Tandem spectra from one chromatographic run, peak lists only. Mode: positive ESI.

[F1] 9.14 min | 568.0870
117.0911 / 10
175.1369 / 7
227.2053 / 6
281.2958 / 15
282.2812 / 100
283.2806 / 18
299.3056 / 27
309.3259 / 19
310.3105 / 81
311.3116 / 21
327.3339 / 19
328.3385 / 7
565.5685 / 88
566.5723 / 37

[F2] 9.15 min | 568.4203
117.0920 / 6
175.1334 / 5
281.2965 / 17
282.2806 / 100
283.2826 / 19
299.3041 / 21
309.3278 / 8
310.2595 / 6
310.3110 / 79
311.3175 / 14
327.3354 / 16
328.3417 / 7
565.5668 / 62
566.5720 / 30

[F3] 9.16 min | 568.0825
117.0921 / 18
233.1796 / 6
281.2980 / 9
282.2812 / 90
283.2823 / 23
299.3048 / 18
300.3069 / 5
309.3280 / 23
310.3124 / 100
311.3086 / 27
312.3289 / 4
327.3364 / 12
565.5656 / 64
566.5713 / 31

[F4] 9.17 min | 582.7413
101.0875 / 32
117.0946 / 100
119.0976 / 32
175.1320 / 33
225.1644 / 31
229.1448 / 27
244.1637 / 30
282.2802 / 40
283.2719 / 33
302.7092 / 35
310.3134 / 46
527.0633 / 31
562.5094 / 42
580.8851 / 82

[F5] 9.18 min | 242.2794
85.1036 / 100
205.1568 / 25

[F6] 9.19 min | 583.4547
81.0313 / 17
115.0778 / 11
117.0900 / 38
175.1377 / 12
186.1300 / 14
244.1707 / 15
248.1649 / 14
273.1879 / 12
282.2811 / 12
283.2851 / 11
287.1928 / 10
580.3878 / 15
580.5502 / 11
583.4552 / 100

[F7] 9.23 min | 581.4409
81.0324 / 4
117.0895 / 8
263.2453 / 3
281.2452 / 3
282.2859 / 4
342.2224 / 3
367.3675 / 4
371.2431 / 4
487.3268 / 5
558.0207 / 5
578.4371 / 4
578.5187 / 7
579.5491 / 3
581.4423 / 100

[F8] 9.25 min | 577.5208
101.0949 / 35
117.0913 / 68
133.1025 / 27
139.1123 / 30
175.1343 / 27
215.1544 / 28
227.2013 / 100
233.1762 / 37
296.2642 / 22
299.3077 / 24
575.3763 / 54
575.4226 / 24
575.8446 / 25
577.5179 / 46

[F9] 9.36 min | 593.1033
81.0313 / 18
99.0816 / 19
117.0915 / 68
118.0957 / 14
175.1339 / 100
186.1233 / 33
195.1494 / 13
233.1776 / 15
236.2341 / 15
291.2122 / 23
310.3138 / 41
311.2758 / 17
327.3460 / 17
591.3702 / 20

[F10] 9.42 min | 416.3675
149.0976 / 8
150.0719 / 15
151.0762 / 100
152.0813 / 15
165.0913 / 9
167.0572 / 7
175.1507 / 7
177.0898 / 10
191.1051 / 21
205.0752 / 7
205.1118 / 9
373.3170 / 7
414.2999 / 10
416.3636 / 91

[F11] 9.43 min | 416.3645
150.0683 / 22
151.0759 / 100
152.0810 / 17
164.0833 / 6
176.0686 / 7
177.0872 / 10
191.1086 / 33
192.1190 / 10
193.1557 / 6
205.1170 / 6
207.1279 / 7
299.8536 / 5
414.2694 / 6
416.3677 / 93

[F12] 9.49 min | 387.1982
81.0676 / 6
89.0588 / 6
97.0601 / 10
109.0652 / 20
123.0798 / 7
169.1231 / 9
177.1071 / 5
339.3450 / 9
341.2048 / 7
341.2453 / 6
385.2495 / 7
385.3178 / 15
385.3518 / 30
387.1949 / 100

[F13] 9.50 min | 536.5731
87.0430 / 5
101.0701 / 7
157.1023 / 6
198.9113 / 6
223.0644 / 7
281.2971 / 7
282.2765 / 24
283.2863 / 9
284.2986 / 9
299.3030 / 10
342.2594 / 6
357.0659 / 5
490.8209 / 5
536.5760 / 100

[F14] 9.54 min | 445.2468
107.9677 / 4
156.0918 / 5
194.1638 / 5
255.2141 / 7
259.1206 / 6
315.1563 / 4
341.1979 / 7
399.2332 / 13
400.2491 / 6
427.2403 / 5
431.0910 / 5
443.2993 / 29
443.3275 / 41
445.2407 / 100

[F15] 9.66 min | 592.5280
117.0924 / 7
137.0620 / 12
237.2179 / 8
275.1795 / 6
351.2842 / 11
355.0744 / 8
543.3528 / 18
573.3541 / 6
573.5163 / 6
589.3640 / 19
589.5490 / 8
590.3568 / 16
590.4316 / 11
592.5227 / 100

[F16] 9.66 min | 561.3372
130.0687 / 7
157.1237 / 6
235.2079 / 5
283.2623 / 6
309.6789 / 6
310.3116 / 11
457.2975 / 7
458.2757 / 10
515.3232 / 11
545.5087 / 5
558.4299 / 9
559.3857 / 100
559.5184 / 9
561.3310 / 52

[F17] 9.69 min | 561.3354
118.0998 / 8
139.1148 / 9
166.9738 / 7
282.2826 / 27
299.2642 / 11
376.2863 / 9
399.2496 / 10
457.2879 / 15
515.3231 / 37
516.3125 / 9
558.4316 / 9
559.3824 / 100
559.5125 / 17
559.5770 / 10

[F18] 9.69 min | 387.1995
295.1932 / 6
304.9814 / 6
341.1923 / 17
385.2566 / 27
385.2957 / 12
387.2003 / 100

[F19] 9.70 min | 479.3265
98.9849 / 96
112.0798 / 9
123.1190 / 11
203.1266 / 9
227.1836 / 10
228.2346 / 16
256.2638 / 17
267.1700 / 16
329.1459 / 9
409.8003 / 16
435.3655 / 13
436.3488 / 12
477.2929 / 12
479.3270 / 100

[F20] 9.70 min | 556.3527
113.1303 / 71
191.1312 / 54
204.1280 / 77
225.0342 / 58
227.1220 / 67
227.2103 / 77
235.1606 / 65
239.1523 / 71
270.2847 / 60
327.1914 / 60
365.1492 / 58
531.5121 / 79
537.4679 / 67
554.4207 / 100

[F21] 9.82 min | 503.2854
156.0997 / 6
191.0626 / 7
202.1375 / 8
381.2365 / 6
399.2379 / 5
425.2589 / 6
457.2709 / 17
483.3507 / 7
500.3717 / 5
501.3340 / 5
501.3641 / 6
503.2843 / 100

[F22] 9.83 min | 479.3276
98.9856 / 27
171.0148 / 8
237.1632 / 10
267.1722 / 5
299.0480 / 6
303.1184 / 7
311.1528 / 11
419.1910 / 4
477.2994 / 6
479.3242 / 100

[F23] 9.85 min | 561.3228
242.1217 / 7
301.2362 / 5
333.0262 / 4
457.2632 / 8
466.4342 / 4
515.3220 / 9
547.2378 / 4
558.1535 / 5
558.3669 / 4
559.1021 / 4
559.2079 / 5
559.3791 / 75
559.5205 / 12
561.3250 / 100

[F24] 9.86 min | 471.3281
91.0555 / 7
137.0052 / 7
153.0587 / 9
177.1285 / 8
188.0395 / 5
226.1793 / 5
283.1702 / 10
423.3409 / 5
443.3016 / 7
451.3532 / 6
460.5016 / 8
468.5056 / 5
468.5569 / 6
471.3270 / 100

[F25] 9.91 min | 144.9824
117.1371 / 10
121.9665 / 100
123.9564 / 8
131.9615 / 17
134.0237 / 5
144.9820 / 61

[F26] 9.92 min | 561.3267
171.1372 / 5
175.1516 / 6
253.8404 / 5
264.2708 / 12
282.2750 / 6
293.1451 / 7
429.3680 / 6
505.3318 / 5
515.3261 / 14
528.5232 / 5
559.3808 / 79
559.4537 / 5
559.5269 / 6
561.3290 / 100

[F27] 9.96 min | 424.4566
141.1604 / 6
180.9915 / 6
200.2095 / 9
207.0143 / 7
223.1189 / 4
239.1394 / 10
256.2676 / 9
296.2163 / 5
364.1639 / 7
377.3371 / 11
379.2928 / 7
422.2033 / 5
422.3542 / 11
424.4538 / 100

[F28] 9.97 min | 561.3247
140.0301 / 5
140.0649 / 5
165.0926 / 5
264.2596 / 14
279.2147 / 6
287.1408 / 5
398.3118 / 6
485.2500 / 9
515.3171 / 13
520.9569 / 5
546.5292 / 5
559.3836 / 86
559.5162 / 11
561.3251 / 100

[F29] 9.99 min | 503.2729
247.2066 / 41
279.1570 / 32
341.2083 / 38
344.1830 / 42
399.2352 / 62
415.9199 / 28
437.2289 / 27
438.1526 / 35
457.2518 / 41
459.2536 / 29
459.2842 / 27
500.4516 / 35
501.2812 / 38
501.3450 / 100

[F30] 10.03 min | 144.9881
83.0475 / 8
121.9672 / 100
123.9670 / 5
131.9611 / 23

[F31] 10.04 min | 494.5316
87.0404 / 17
98.9764 / 19
139.0738 / 13
140.0692 / 8
203.1153 / 9
256.7252 / 9
283.7587 / 14
318.7906 / 15
379.8139 / 13
436.3547 / 9
475.2917 / 10
489.7947 / 12
492.4691 / 11
494.5359 / 100

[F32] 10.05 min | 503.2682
90.9768 / 70
136.9767 / 81
211.2108 / 84
281.2884 / 70
325.1816 / 46
337.2379 / 81
354.2249 / 51
362.1866 / 68
447.2281 / 65
457.2899 / 81
458.3021 / 89
500.3587 / 100
501.3388 / 100

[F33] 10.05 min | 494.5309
98.9858 / 100
163.9043 / 34
191.0022 / 41
191.0962 / 41
208.2125 / 50
259.1191 / 36
267.1748 / 42
283.2549 / 39
313.9457 / 41
381.9806 / 36
437.1980 / 36
471.7786 / 36
492.5180 / 53
492.5532 / 72

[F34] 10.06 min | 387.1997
80.9473 / 7
215.1210 / 5
283.1812 / 11
298.0422 / 7
341.2061 / 26
342.1871 / 10
385.2200 / 10
385.2642 / 28
387.2020 / 100

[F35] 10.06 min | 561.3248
107.9670 / 6
124.0838 / 6
282.2895 / 9
322.3030 / 8
395.2459 / 5
404.3533 / 9
457.2728 / 13
515.3090 / 6
527.3009 / 10
541.4041 / 6
558.3987 / 7
559.3809 / 100
559.5204 / 16
561.3268 / 100

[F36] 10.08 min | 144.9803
117.9476 / 3
121.9670 / 100
124.0761 / 4
126.9655 / 5
131.9628 / 43
136.9736 / 3
144.9827 / 68

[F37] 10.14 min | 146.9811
123.9652 / 100
133.9624 / 17
146.9798 / 53

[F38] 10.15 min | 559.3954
87.0432 / 57
198.1185 / 49
203.1207 / 38
226.1209 / 47
246.1444 / 49
319.1224 / 49
335.1739 / 53
400.2353 / 66
429.3937 / 38
457.3005 / 51
490.9187 / 40
515.3112 / 70
521.4402 / 57
556.3710 / 100

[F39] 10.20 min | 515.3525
135.0852 / 11
205.1072 / 8
210.0109 / 7
242.2986 / 10
283.2706 / 6
305.1986 / 9
411.2787 / 21
412.2709 / 8
467.3554 / 6
512.4136 / 10
512.5066 / 7
513.4645 / 7
513.5023 / 7
515.3567 / 100

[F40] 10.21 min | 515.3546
97.0631 / 6
117.9581 / 7
141.1638 / 6
165.0911 / 5
311.3000 / 8
369.2580 / 7
420.0406 / 6
467.3688 / 8
468.7238 / 7
469.3016 / 7
471.3462 / 6
512.3832 / 6
513.3430 / 6
515.3558 / 100

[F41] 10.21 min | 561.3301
123.8440 / 7
169.1236 / 6
310.3072 / 3
441.3077 / 8
458.2827 / 4
489.9282 / 3
515.3195 / 8
516.3242 / 4
516.9725 / 5
558.5483 / 4
559.3860 / 39
559.5209 / 18
561.3240 / 100

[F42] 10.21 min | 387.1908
339.3571 / 19
341.1955 / 30
342.2024 / 16
385.2600 / 100
385.2931 / 45

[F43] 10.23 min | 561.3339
87.0413 / 8
125.0868 / 9
253.2773 / 11
314.2764 / 8
341.1825 / 9
399.2317 / 9
419.2487 / 10
516.3210 / 13
547.3455 / 10
558.5784 / 11
559.2229 / 14
559.3847 / 100
559.4710 / 14
559.5191 / 33

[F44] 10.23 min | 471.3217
158.9857 / 81
309.2227 / 61
311.1730 / 100
371.1745 / 81
373.1732 / 68
425.2853 / 90
425.3338 / 74
427.2620 / 65
468.3801 / 55
469.3182 / 87
469.3951 / 61

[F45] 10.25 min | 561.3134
80.9519 / 8
84.0830 / 8
165.0955 / 9
282.2786 / 9
455.9630 / 8
457.2699 / 7
515.3222 / 19
516.3226 / 12
518.0114 / 8
524.0895 / 8
559.3259 / 8
559.3862 / 100
559.4567 / 11
559.5253 / 16

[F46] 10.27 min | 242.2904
85.1020 / 100
166.8080 / 69
205.9796 / 35

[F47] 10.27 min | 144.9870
115.9670 / 4
119.9766 / 3
121.9664 / 100
122.0448 / 2
122.9702 / 2
123.9607 / 2
131.9588 / 12
144.9830 / 24

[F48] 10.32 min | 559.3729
93.0686 / 69
147.1195 / 83
203.1809 / 78
328.2349 / 61
353.2313 / 64
410.0399 / 81
489.2939 / 61
515.2778 / 100
515.4013 / 58
516.3250 / 58
536.3611 / 58
556.3723 / 78
556.5427 / 58
557.3768 / 89

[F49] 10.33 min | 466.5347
133.0762 / 8
267.1975 / 10
270.0436 / 6
347.1898 / 7
421.3581 / 6
466.5338 / 100

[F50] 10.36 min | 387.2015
115.9604 / 5
283.1779 / 9
310.2376 / 8
341.1974 / 10
371.2239 / 14
385.2601 / 18
385.2898 / 13
387.2020 / 100

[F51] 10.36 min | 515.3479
247.8161 / 76
265.2733 / 62
411.2719 / 53
424.2507 / 59
434.2238 / 85
472.3009 / 79
512.5143 / 62
512.9330 / 91
513.1588 / 53
513.3560 / 62
513.4695 / 100
513.5063 / 62

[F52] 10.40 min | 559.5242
87.0446 / 25
142.1734 / 5
159.1553 / 9
178.1156 / 4
203.1294 / 8
342.1982 / 6
457.2802 / 6
515.1323 / 4
517.3314 / 6
543.5082 / 5
548.9287 / 9
557.3158 / 4
557.5903 / 4
559.5184 / 100

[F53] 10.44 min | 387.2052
169.0901 / 8
341.1985 / 17
385.2852 / 19
387.2008 / 100

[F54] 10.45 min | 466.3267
89.0587 / 60
284.2694 / 66
296.0789 / 49
311.3051 / 46
349.1520 / 54
368.3243 / 69
399.2795 / 86
450.3810 / 100

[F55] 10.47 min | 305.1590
174.1057 / 5
220.1572 / 4
303.1356 / 12
303.1973 / 6
305.1581 / 100

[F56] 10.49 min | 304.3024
213.2471 / 26
219.0519 / 47
242.2995 / 66
302.3202 / 27
304.3053 / 100

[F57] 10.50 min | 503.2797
243.1285 / 9
319.1347 / 6
365.1918 / 8
399.2359 / 6
457.2790 / 13
458.2744 / 7
459.2239 / 7
501.2933 / 6
501.3355 / 17
503.2827 / 100

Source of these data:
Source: Homo sapiens
Acquired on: maXis impact HD
Preparation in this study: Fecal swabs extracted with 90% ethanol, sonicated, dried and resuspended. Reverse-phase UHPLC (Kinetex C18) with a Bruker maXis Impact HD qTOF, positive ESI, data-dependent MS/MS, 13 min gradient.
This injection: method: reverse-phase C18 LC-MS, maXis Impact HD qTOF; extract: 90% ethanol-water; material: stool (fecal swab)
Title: American Gut Phase 1 - Metabolomics
Repository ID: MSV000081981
